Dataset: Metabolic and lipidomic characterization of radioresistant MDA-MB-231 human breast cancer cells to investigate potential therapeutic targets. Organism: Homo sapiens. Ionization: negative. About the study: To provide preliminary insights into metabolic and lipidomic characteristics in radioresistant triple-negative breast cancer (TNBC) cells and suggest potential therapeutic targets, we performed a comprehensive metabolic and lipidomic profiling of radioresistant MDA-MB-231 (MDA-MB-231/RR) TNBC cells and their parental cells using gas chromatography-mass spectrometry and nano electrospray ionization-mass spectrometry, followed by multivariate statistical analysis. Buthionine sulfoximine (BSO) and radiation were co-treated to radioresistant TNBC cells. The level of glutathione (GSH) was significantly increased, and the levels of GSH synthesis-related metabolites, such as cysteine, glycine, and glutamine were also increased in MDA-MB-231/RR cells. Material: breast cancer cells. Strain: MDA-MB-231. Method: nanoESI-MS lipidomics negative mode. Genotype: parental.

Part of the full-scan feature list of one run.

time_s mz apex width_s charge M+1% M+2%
51 630.8 2.3e3 6 - - -
51 630.1 2.2e3 9 - - -
51 887.6 5.5e3 6 - - -
51 863.8 3.3e3 1 - - -
51 597.2 2.8e3 7 - - -
51 812.5 2.7e3 7 1 47 -
51 832.2 2.7e3 10 - - -
51 597.5 2.7e3 7 - - -
51 632.8 2.7e3 10 - - -
51 556.6 2.7e3 4 - - -
51 623.0 2.5e3 6 - - -
52 576.1 3.5e3 9 - - -
52 758.0 3.3e3 6 - - -
52 599.0 2.3e3 12 - - -
52 609.7 4.3e3 18 - - -
52 590.0 3.9e3 6 - - -
52 577.1 3.0e3 6 - - -
52 578.9 3.0e3 8 - - -
52 805.4 2.8e3 6 - - -
52 533.1 2.4e3 4 - - -
52 883.5 2.3e3 7 - - -
52 609.5 4.4e3 5 - - -
52 567.1 4.4e3 9 - - -
52 615.5 3.5e3 1 - - -
52 783.7 2.9e3 8 - - -
52 511.6 2.7e3 2 - - -
52 641.0 2.2e3 1 - - -
52 509.7 2.1e3 9 - - -
52 509.1 5.0e3 7 - - -
52 863.6 4.7e3 5 1 64 -
52 537.9 4.1e3 9 - - -
52 612.9 3.9e3 10 - - -
52 639.8 2.5e3 9 - - -
52 833.4 2.3e3 4 - - -
52 807.5 4.9e3 8 - - -
52 511.2 4.3e3 3 - - -
52 889.6 3.0e3 3 1 52 -
52 792.5 2.7e3 6 1 48 -
52 556.3 2.4e3 6 - - -
52 642.0 2.2e3 9 - - -
52 612.3 4.6e3 2 - - -
52 819.4 2.6e3 3 - - -
52 1040.7 2.5e3 5 1 89 -
52 1040.6 2.5e3 4 1 91 -
52 1063.3 2.3e3 11 - - -
52 1063.4 2.3e3 10 - - -
52 632.7 2.3e3 3 - - -
52 549.5 2.2e3 5 - - -
52 539.0 5.6e3 7 - - -
52 558.2 3.1e3 3 - - -
52 618.3 2.6e3 3 - - -
52 591.5 2.2e3 2 - - -
53 582.7 4.9e3 5 - - -
53 580.1 3.5e3 9 - - -
53 510.2 3.5e3 7 - - -
53 591.0 2.9e3 2 - - -
53 789.3 5.3e3 10 - - -
53 718.5 3.8e3 7 - - -
53 784.1 3.3e3 13 - - -
53 580.7 2.2e3 8 - - -
53 1065.0 2.1e3 13 - - -
53 1013.3 2.1e3 6 1 74 -
53 508.6 3.5e3 6 - - -
53 588.9 3.0e3 6 - - -
53 606.3 2.9e3 3 - - -
53 834.5 2.8e3 3 - - -
53 581.2 2.5e3 9 - - -
53 1038.7 2.4e3 1 - - -
53 613.7 2.3e3 6 - - -
53 585.8 5.3e3 1 - - -
53 805.5 3.0e3 9 - - -
53 835.5 5.2e3 6 - - -
53 790.4 4.7e3 10 - - -
53 721.6 2.4e3 5 - - -
53 865.5 2.4e3 2 - - -
53 762.5 2.3e3 8 - - -
53 864.8 2.3e3 2 - - -
53 775.6 2.2e3 5 - - -
53 807.8 5.0e3 6 - - -
53 608.5 4.2e3 1 - - -
53 552.0 3.2e3 1 - - -
53 861.8 2.5e3 2 - - -
53 746.6 2.4e3 3 - - -
53 659.4 2.3e3 2 - - -
53 632.1 2.6e3 8 - - -
53 569.2 2.9e3 6 - - -
53 835.2 2.3e3 1 - - -
53 750.5 2.1e3 12 - - -
54 613.3 3.8e3 12 - - -
54 607.0 3.7e3 10 - - -
54 557.2 3.0e3 2 - - -
54 863.6 4.3e3 2 - - -
54 861.5 3.0e3 3 - - -
54 575.8 2.8e3 8 - - -
54 599.5 2.2e3 9 - - -
54 1038.2 2.1e3 3 - - -
54 619.0 2.4e3 6 - - -
54 1064.4 2.1e3 5 1 76 -
54 745.6 2.1e3 13 - - -
54 610.8 5.2e3 5 - - -
54 511.0 4.8e3 4 - - -
54 559.7 3.6e3 10 - - -
54 616.7 3.1e3 7 - - -
54 883.6 2.4e3 5 1 65 -
54 578.1 5.2e3 11 - - -
54 583.3 4.5e3 3 - - -
54 590.2 3.7e3 6 - - -
54 748.8 3.0e3 3 - - -
54 639.8 2.5e3 6 - - -
54 610.0 4.9e3 3 - - -
54 557.0 3.7e3 8 - - -
54 597.6 2.2e3 1 - - -
54 509.3 4.3e3 2 - - -
54 806.8 3.4e3 11 - - -
54 591.3 2.7e3 7 - - -
54 1062.7 2.5e3 5 - - -
54 792.6 2.3e3 2 - - -
54 804.5 2.3e3 9 - - -
54 533.9 2.2e3 8 - - -
54 807.5 5.3e3 5 - - -
54 592.3 4.8e3 5 - - -
54 718.7 3.5e3 2 - - -
54 551.9 3.0e3 1 - - -
54 759.4 2.9e3 1 - - -
54 618.0 2.7e3 5 - - -
54 784.5 2.5e3 2 - - -
54 804.3 2.5e3 1 - - -
54 833.0 2.4e3 11 - - -
54 623.0 2.3e3 11 - - -
55 783.9 2.8e3 2 - - -
55 833.5 2.7e3 9 - - -
55 1066.0 2.4e3 2 - - -
55 634.4 2.1e3 5 - - -
55 560.6 4.8e3 1 - - -
55 835.6 4.6e3 6 - - -
55 607.9 4.1e3 4 - - -
55 818.4 3.7e3 3 - - -
55 761.9 3.2e3 5 - - -
55 552.2 2.9e3 7 - - -
55 834.4 2.7e3 5 - - -
55 512.1 2.2e3 4 - - -
55 887.6 5.2e3 4 1 59 -
55 587.9 4.3e3 5 - - -
55 617.0 3.1e3 7 - - -
55 864.3 2.2e3 2 1 68 -
55 556.6 2.6e3 6 - - -
55 622.0 2.1e3 12 - - -
55 533.5 2.1e3 3 - - -
55 758.1 3.5e3 9 - - -
55 611.7 3.4e3 2 - - -
55 789.8 3.0e3 3 - - -
55 557.9 2.7e3 14 - - -
55 626.2 2.6e3 8 - - -
55 557.6 2.5e3 5 - - -
55 533.1 2.4e3 12 - - -
55 807.7 5.6e3 13 - - -
55 596.3 5.4e3 3 - - -
55 616.3 4.6e3 1 - - -
55 719.6 2.4e3 9 - - -
55 596.9 2.2e3 2 - - -
55 578.4 3.9e3 2 - - -
55 836.5 3.6e3 5 - - -
55 816.5 2.3e3 12 - - -
55 886.6 4.1e3 6 - - -
55 588.5 3.2e3 4 - - -
55 784.6 3.0e3 8 - - -
55 1067.1 2.6e3 4 - - -
55 634.2 2.4e3 3 - - -
56 549.8 3.3e3 5 - - -
56 597.2 3.3e3 5 - - -
56 810.1 3.1e3 10 - - -
56 618.1 2.7e3 4 - - -
56 549.1 2.4e3 16 - - -
56 821.6 2.1e3 7 - - -
56 887.6 5.6e3 5 - - -
56 539.3 5.2e3 3 - - -
56 785.2 4.4e3 4 - - -
56 612.9 3.7e3 10 - - -
56 552.5 2.2e3 2 - - -
56 620.2 2.2e3 2 - - -
56 539.0 5.4e3 2 - - -
56 789.4 4.3e3 4 - - -
56 790.4 3.8e3 6 - - -
56 861.6 3.8e3 2 - - -
56 642.2 2.5e3 5 - - -
56 1065.3 3.2e3 6 - - -
56 551.4 2.8e3 2 - - -
56 844.5 2.3e3 4 - - -
56 775.6 2.2e3 5 - - -
56 556.2 2.2e3 3 - - -
56 630.6 2.2e3 3 - - -
56 609.2 5.2e3 3 - - -
56 580.2 3.6e3 9 - - -
56 642.0 2.6e3 2 - - -
56 776.6 2.6e3 10 1 76 -
56 1068.3 2.4e3 12 1 95 -
56 510.0 2.4e3 2 - - -
56 614.7 2.2e3 3 - - -
56 759.7 5.2e3 4 - - -
56 538.0 4.7e3 7 - - -
